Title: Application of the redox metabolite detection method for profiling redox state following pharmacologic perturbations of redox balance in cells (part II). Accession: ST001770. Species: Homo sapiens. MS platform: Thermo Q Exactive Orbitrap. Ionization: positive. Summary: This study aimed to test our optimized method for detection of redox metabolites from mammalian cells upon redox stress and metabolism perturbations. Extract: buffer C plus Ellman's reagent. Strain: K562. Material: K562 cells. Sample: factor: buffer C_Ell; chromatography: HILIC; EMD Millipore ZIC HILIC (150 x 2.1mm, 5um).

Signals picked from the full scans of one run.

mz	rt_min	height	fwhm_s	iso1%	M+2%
351.068	11.31	7.8e4	20	-	-
222.108	11.31	7.8e4	11	-	-
538.165	11.31	7.4e4	20	-	-
109.028	11.31	7.3e4	11	-	-
163.075	11.31	7.1e4	148	-	-
241.081	11.31	6.8e4	9	-	-
221.149	11.31	5.2e4	13	-	-
449.076	11.35	8.2e5	13	15	10
243.026	11.35	8.0e5	15	7	-
343.053	11.35	2.2e5	15	-	-
298.052	11.35	1.3e5	15	-	-
285.199	11.35	1.0e5	91	-	-
431.102	11.35	9.5e4	13	-	-
488.164	11.35	8.3e4	11	-	-
537.165	11.35	8.1e4	102	-	-
260.052	11.35	7.4e4	13	-	-
391.181	11.35	7.1e4	9	-	-
203.140	11.35	6.9e4	17	-	-
113.107	11.35	6.3e4	55	-	-
151.112	11.35	6.0e4	183	-	-
90.091	11.35	5.9e4	28	-	-
128.070	11.35	5.8e4	70	-	-
160.042	11.35	5.3e4	48	-	-
484.276	11.39	7.5e5	17	27	-
391.043	11.39	1.4e5	15	-	-
204.027	11.39	8.5e4	20	-	-
469.011	11.39	6.0e4	9	-	-
237.107	11.39	5.1e4	37	-	-
140.995	11.42	5.1e5	17	-	-
370.073	11.42	3.5e5	13	-	-
243.073	11.42	2.4e5	24	-	-
334.035	11.42	1.5e5	17	-	-
204.147	11.42	1.1e5	24	-	-
426.007	11.42	8.6e4	20	-	-
206.113	11.42	7.4e4	28	-	-
265.008	11.42	5.7e4	9	-	-
282.221	11.42	5.2e4	31	-	-
208.982	11.46	5.6e5	20	-	-
746.097	11.46	3.5e5	20	30	-
404.025	11.46	3.3e5	20	-	-
290.145	11.46	2.1e5	15	-	-
372.066	11.46	5.5e4	28	-	-
150.027	11.46	5.1e4	26	-	-
442.146	11.50	8.7e5	15	24	-
230.964	11.50	2.5e5	17	-	-
295.093	11.50	2.0e5	15	-	-
464.128	11.50	1.7e5	15	-	-
263.087	11.50	1.6e5	22	-	-
336.139	11.50	1.1e5	9	-	-
276.155	11.50	1.0e5	11	-	-
291.082	11.50	8.7e4	11	-	-
328.940	11.50	7.8e4	22	-	-
768.078	11.50	7.6e4	17	-	-
358.233	11.50	7.2e4	54	-	-
430.861	11.50	6.9e4	22	-	-
450.018	11.50	6.5e4	37	-	-
617.697	11.50	6.5e4	9	-	-
395.122	11.50	6.1e4	9	-	-
177.113	11.50	6.0e4	20	-	-
172.169	11.50	5.9e4	85	-	-
487.204	11.50	5.1e4	9	-	-
258.073	11.50	5.1e4	22	-	-
551.967	11.50	5.1e4	20	-	-
304.161	11.53	3.6e5	13	-	-
206.055	11.53	1.2e5	39	-	-
706.368	11.53	1.1e5	35	-	-
380.857	11.53	9.3e4	22	-	-
252.992	11.53	8.8e4	17	-	-
452.843	11.53	8.2e4	22	-	-
304.247	11.53	7.7e4	189	-	-
120.055	11.53	7.1e4	159	-	-
220.117	11.53	6.9e4	70	-	-
350.922	11.53	6.6e4	17	-	-
374.155	11.53	5.8e4	9	-	-
645.130	11.57	3.6e5	17	28	16
323.068	11.57	1.8e5	15	25	-
667.112	11.57	9.8e4	11	-	-
181.008	11.57	9.2e4	22	-	-
125.090	11.57	7.2e4	159	-	-
372.951	11.57	6.3e4	15	-	-
141.091	11.57	5.1e4	37	-	-
142.948	11.61	6.1e5	31	-	-
192.050	11.61	3.1e5	13	-	-
262.906	11.61	2.5e5	26	-	-
618.072	11.61	2.5e5	26	-	-
705.938	11.61	1.6e5	20	-	-
712.006	11.61	1.0e5	9	-	-
766.697	11.61	9.8e4	7	-	-
240.924	11.61	7.9e4	22	-	-
382.865	11.61	6.1e4	20	-	-
414.884	11.61	5.9e4	13	-	-
360.139	11.61	5.8e4	9	-	-
354.866	11.61	5.7e4	22	-	-
332.884	11.61	5.1e4	13	-	-
340.080	11.64	1.8e5	15	-	-
706.081	11.64	1.5e5	44	-	-
262.139	11.64	8.9e4	24	-	-
355.018	11.64	7.5e4	9	-	-
766.853	11.64	7.1e4	9	-	-
203.006	11.64	6.9e4	33	-	-
618.198	11.68	1.9e5	37	-	-
172.133	11.68	5.2e4	50	-	-
467.996	11.71	4.9e5	20	10	-
164.930	11.71	1.1e5	26	-	-
489.963	11.71	1.1e5	17	-	-
489.979	11.71	6.7e4	13	-	-
212.105	11.71	6.0e4	11	-	-
112.050	11.71	5.4e4	35	-	-
587.942	11.71	5.1e4	11	-	-
205.154	11.75	8.9e5	15	8	-
617.947	11.75	2.3e5	41	-	-
212.953	11.75	2.0e5	11	-	-
706.224	11.75	1.5e5	11	-	-
201.984	11.75	1.3e5	15	-	-
766.929	11.75	7.9e4	15	-	-
332.911	11.75	6.8e4	11	-	-
275.934	11.75	5.8e4	24	-	-
193.133	11.75	5.5e4	28	-	-
168.989	11.79	4.6e5	13	-	-
238.037	11.79	3.4e5	13	-	-
234.077	11.79	3.0e5	39	-	-
150.979	11.79	2.9e5	13	-	-
190.971	11.79	2.7e5	11	-	-
657.122	11.79	2.5e5	13	31	-
309.165	11.79	1.8e5	17	-	-
129.138	11.79	1.6e5	26	-	-
175.119	11.79	1.0e5	52	-	-
476.078	11.79	9.0e4	9	-	-
749.080	11.79	8.4e4	11	-	-
651.109	11.79	6.1e4	9	-	-
173.103	11.79	6.1e4	13	-	-
671.073	11.79	5.5e4	9	-	-
454.096	11.82	4.1e5	13	16	-
158.165	11.82	2.9e5	24	-	-
590.089	11.82	1.8e5	15	-	-
308.081	11.82	1.8e5	11	25	-
669.078	11.82	1.2e5	11	-	-
484.116	11.82	1.1e5	13	-	-
619.165	11.82	8.6e4	11	-	-
129.102	11.82	7.5e4	11	-	-
164.128	11.82	6.1e4	26	-	-
298.187	11.82	6.0e4	15	-	-
169.133	11.82	5.1e4	61	-	-
277.102	11.86	9.3e5	13	10	-
147.113	11.86	2.6e5	13	-	-
259.092	11.86	2.4e5	15	-	-
617.822	11.86	2.1e5	41	72	-
130.086	11.86	1.6e5	13	-	-
248.076	11.86	6.4e4	11	-	-
308.090	11.86	6.1e4	23	-	-
257.153	11.90	9.4e4	50	-	-
184.064	11.90	7.7e4	9	-	-
285.069	11.90	7.5e4	11	-	-
766.696	11.90	7.2e4	17	-	-
166.086	11.90	5.9e4	135	-	-
712.364	11.90	5.2e4	9	-	-
262.050	11.93	2.6e5	33	-	-
626.902	11.93	1.3e5	13	-	-
322.076	11.93	1.1e5	9	-	-
711.934	11.93	1.0e5	9	-	-
702.897	11.93	8.1e4	11	-	-
285.183	11.93	5.8e4	15	-	-
127.061	11.93	5.5e4	11	-	-
499.002	11.97	1.0e6	17	11	-
604.921	11.97	3.5e5	17	23	19
620.897	11.97	1.9e5	17	-	-
520.969	11.97	1.8e5	15	-	-
544.904	11.97	7.4e4	9	-	-
617.697	11.97	6.8e4	20	-	-
253.102	11.97	6.0e4	15	-	-
271.053	11.97	5.2e4	11	-	-
547.971	12.01	8.3e5	15	27	17
523.971	12.01	4.7e5	20	21	-
563.948	12.01	3.9e5	17	16	-
524.955	12.01	3.7e5	15	27	15
522.921	12.01	2.3e5	15	-	-
97.029	12.01	2.1e5	22	-	-
97.991	12.01	1.7e5	78	-	-
214.099	12.01	1.7e5	37	-	-
828.589	12.01	1.3e5	7	-	-
97.027	12.01	1.3e5	22	-	-
289.139	12.01	1.1e5	72	-	-
985.969	12.01	1.1e5	11	-	-
139.018	12.01	7.3e4	50	-	-
227.066	12.01	6.7e4	13	-	-
138.055	12.01	6.6e4	33	-	-
828.757	12.01	6.5e4	17	-	-
372.948	12.01	6.3e4	9	-	-
383.217	12.01	5.5e4	37	-	-
214.090	12.04	9.8e5	37	-	-
968.942	12.04	4.6e5	15	28	-
194.084	12.04	4.1e5	172	-	-
444.031	12.04	3.9e5	28	-	-
212.091	12.04	3.4e5	11	-	-
990.918	12.04	2.2e5	17	30	-
422.035	12.04	1.9e5	22	-	-
212.087	12.04	1.7e5	30	-	-
212.105	12.04	1.4e5	20	-	-
208.169	12.04	1.2e5	231	-	-
184.066	12.04	1.1e5	11	-	-
166.107	12.04	7.2e4	55	-	-
157.170	12.04	5.1e4	17	-	-
761.585	12.04	5.0e4	15	-	-
259.021	12.08	7.4e5	17	6	-
405.008	12.08	2.4e5	17	-	-
277.031	12.08	2.2e5	20	-	-
322.089	12.08	1.8e5	15	-	-
776.948	12.08	1.7e5	13	-	-
288.083	12.08	1.5e5	17	-	-
258.073	12.08	1.5e5	22	-	-
240.142	12.08	1.4e5	228	-	-
540.933	12.08	1.4e5	17	-	-
530.033	12.08	1.4e5	20	-	-
299.013	12.08	1.3e5	22	-	-
337.008	12.08	1.1e5	13	-	-
204.086	12.08	1.1e5	22	-	-
184.065	12.08	1.0e5	26	-	-
766.774	12.08	9.0e4	11	-	-
251.185	12.08	6.6e4	113	-	-
439.938	12.08	5.7e4	15	-	-
230.042	12.08	5.7e4	17	-	-
193.133	12.08	5.6e4	67	-	-
185.070	12.08	5.5e4	20	-	-
830.673	12.08	5.4e4	9	-	-
172.097	12.08	5.1e4	89	-	-
338.039	12.11	1.1e6	11	-	-
176.994	12.11	8.5e5	11	-	-
243.026	12.11	6.9e5	17	-	-
621.938	12.11	4.2e5	13	23	19
417.969	12.11	4.2e5	20	-	-
528.941	12.11	3.6e5	28	-	-
127.039	12.11	3.2e5	20	-	-
212.084	12.11	1.6e5	33	-	-
637.915	12.11	1.4e5	13	-	-
109.028	12.11	1.2e5	13	-	-
213.015	12.11	1.1e5	17	-	-
218.974	12.11	1.1e5	11	-	-
724.216	12.11	9.4e4	9	-	-
798.930	12.11	8.4e4	13	-	-
642.875	12.11	8.1e4	22	-	-
648.887	12.11	7.3e4	15	-	-
177.948	12.11	6.0e4	9	-	-
252.063	12.11	5.7e4	9	-	-
202.997	12.11	5.6e4	9	-	-
125.000	12.11	5.5e4	30	-	-
208.045	12.11	5.3e4	15	-	-
314.963	12.15	5.8e5	15	-	-
225.015	12.15	5.1e5	13	-	-
139.002	12.15	3.5e5	13	-	-
824.970	12.15	2.4e5	17	-	-
264.071	12.15	2.3e5	15	-	-
212.043	12.15	2.0e5	20	-	-
846.949	12.15	1.9e5	15	-	-
137.983	12.15	1.9e5	11	-	-
207.005	12.15	1.4e5	13	-	-
111.008	12.15	1.0e5	9	-	-
368.050	12.15	9.1e4	9	-	-
215.094	12.15	8.3e4	30	-	-
396.045	12.15	8.1e4	11	-	-
190.034	12.15	8.1e4	24	-	-
724.072	12.15	8.0e4	11	-	-
325.042	12.15	7.5e4	17	-	-
152.056	12.15	7.3e4	17	-	-
310.310	12.15	6.5e4	28	-	-
133.061	12.15	6.4e4	17	-	-
330.937	12.15	5.7e4	11	-	-
193.034	12.19	5.4e5	13	-	-
175.023	12.19	3.6e5	13	-	-
147.029	12.19	2.9e5	13	-	-
386.060	12.19	2.6e5	15	-	-
142.938	12.19	2.5e5	15	-	-
129.018	12.19	2.1e5	13	-	-
262.887	12.19	9.5e4	15	-	-
157.013	12.19	8.4e4	11	-	-
632.977	12.19	8.2e4	15	-	-
654.958	12.19	5.9e4	9	-	-
862.916	12.19	5.4e4	13	-	-
312.970	12.19	5.4e4	9	-	-
225.071	12.19	5.4e4	24	-	-
238.092	12.22	4.2e5	17	8	-
256.030	12.22	1.9e5	20	-	-
364.202	12.22	1.6e5	15	-	-
482.934	12.22	1.5e5	13	-	-
297.056	12.22	1.2e5	17	-	-
360.068	12.22	1.0e5	11	-	-
320.060	12.22	1.0e5	11	-	-
340.062	12.22	1.0e5	17	-	-
868.931	12.22	9.2e4	13	-	-
680.997	12.22	8.7e4	15	-	-
378.958	12.22	7.5e4	11	-	-
400.243	12.22	7.2e4	100	-	-
384.077	12.22	7.1e4	11	-	-
309.128	12.22	5.1e4	11	-	-
488.357	12.22	5.0e4	15	-	-
538.163	12.22	5.0e4	9	-	-
706.082	12.26	9.6e4	11	-	-
416.985	12.26	7.8e4	35	-	-
702.980	12.26	7.2e4	17	-	-
230.990	12.26	6.2e4	15	-	-
174.128	12.26	5.5e4	63	-	-
274.040	12.26	5.2e4	9	-	-
429.149	12.26	5.0e4	9	-	-
710.363	12.30	4.8e5	30	-	-
621.568	12.30	4.7e5	50	-	-
464.081	12.30	2.2e5	13	-	-
710.649	12.30	1.3e5	33	-	-
823.986	12.30	9.5e4	13	-	-
845.965	12.30	8.0e4	17	-	-
967.958	12.30	7.6e4	11	-	-
154.086	12.30	6.7e4	131	-	-
169.133	12.30	5.6e4	46	-	-
144.138	12.30	5.3e4	28	-	-
706.366	12.30	5.2e4	15	-	-
253.102	12.30	5.2e4	13	-	-
709.933	12.33	1.1e6	41	-	-
339.263	12.33	9.7e5	104	20	-
621.318	12.33	6.7e5	30	-	-
284.196	12.33	6.5e5	104	-	-
621.192	12.33	5.3e5	41	66	-
827.921	12.33	3.3e5	41	126	-
710.506	12.33	2.5e5	30	-	-
621.067	12.33	2.0e5	28	-	-
621.819	12.33	1.7e5	28	-	-
119.089	12.33	1.5e5	224	-	-
428.275	12.33	1.1e5	115	-	-
220.133	12.33	7.5e4	104	-	-
150.112	12.33	6.5e4	148	-	-
278.202	12.33	6.4e4	50	-	-
358.233	12.33	6.4e4	37	-	-
74.060	12.33	5.9e4	46	-	-
374.062	12.33	5.7e4	20	-	-
372.034	12.33	5.7e4	11	-	-
285.182	12.33	5.6e4	11	-	-
198.128	12.33	5.6e4	28	-	-
709.790	12.37	8.6e5	33	-	-
710.220	12.37	8.1e5	37	-	-
621.443	12.37	6.9e5	35	-	-
505.960	12.37	4.6e5	22	-	-
505.974	12.37	4.1e5	28	-	-
709.647	12.37	3.1e5	46	-	-
606.084	12.37	1.2e5	13	-	-
603.936	12.37	1.2e5	24	-	-
827.752	12.37	1.2e5	13	-	-
112.051	12.37	1.1e5	20	-	-
151.096	12.37	9.9e4	228	-	-
371.013	12.37	9.0e4	33	-	-
139.123	12.37	7.9e4	157	-	-
404.025	12.37	7.8e4	35	-	-
546.987	12.37	5.7e4	13	-	-
131.162	12.37	5.6e4	85	-	-
521.938	12.40	1.4e5	24	-	-
527.956	12.40	1.1e5	33	-	-
619.914	12.40	6.2e4	26	-	-
616.081	12.44	2.1e5	15	-	-
212.091	12.44	1.4e5	11	-	-
116.090	12.44	1.0e5	24	-	-
638.063	12.44	7.3e4	13	-	-
351.150	12.44	5.7e4	9	-	-
369.249	12.48	9.0e5	24	20	-
306.092	12.48	3.5e5	15	11	-
155.079	12.48	3.3e5	20	-	-
185.128	12.48	1.9e5	24	-	-
191.139	12.48	1.8e5	17	-	-
163.133	12.48	1.6e5	228	-	-
617.063	12.48	1.5e5	20	-	-
495.075	12.48	1.3e5	17	-	-
328.074	12.48	9.9e4	15	-	-
639.047	12.48	8.0e4	20	-	-
517.056	12.48	6.4e4	11	-	-
128.070	12.48	6.4e4	46	-	-
425.071	12.48	5.6e4	9	-	-
116.074	12.48	5.4e4	13	-	-
221.149	12.48	5.2e4	11	-	-
70.065	12.51	2.9e5	20	-	-
177.061	12.51	1.0e5	15	-	-
621.944	12.51	9.2e4	7	-	-
275.037	12.51	7.3e4	15	-	-
172.133	12.51	5.2e4	33	-	-
710.077	12.55	9.5e5	50	-	-
357.249	12.55	4.4e5	28	22	-
344.184	12.55	2.7e5	15	-	-
179.128	12.55	1.0e5	24	-	-
141.091	12.55	5.4e4	26	-	-
353.002	12.59	1.0e5	33	-	-
165.088	12.59	7.8e4	76	-	-
157.170	12.59	6.9e4	50	-	-
828.088	12.62	3.8e5	50	80	-
993.504	12.62	6.3e4	15	-	-
424.101	12.66	9.4e5	13	17	-
828.589	12.66	2.2e5	37	-	-
446.083	12.66	1.4e5	13	-	-
827.754	12.66	1.1e5	26	-	-
406.948	12.66	6.7e4	37	-	-
131.053	12.66	6.0e4	39	-	-
383.217	12.66	5.4e4	33	-	-
189.134	12.69	5.9e5	24	-	-
206.055	12.69	3.0e5	22	-	-
181.990	12.69	1.6e5	24	-	-
270.148	12.69	8.2e4	33	-	-
239.138	12.73	9.9e5	515	-	-
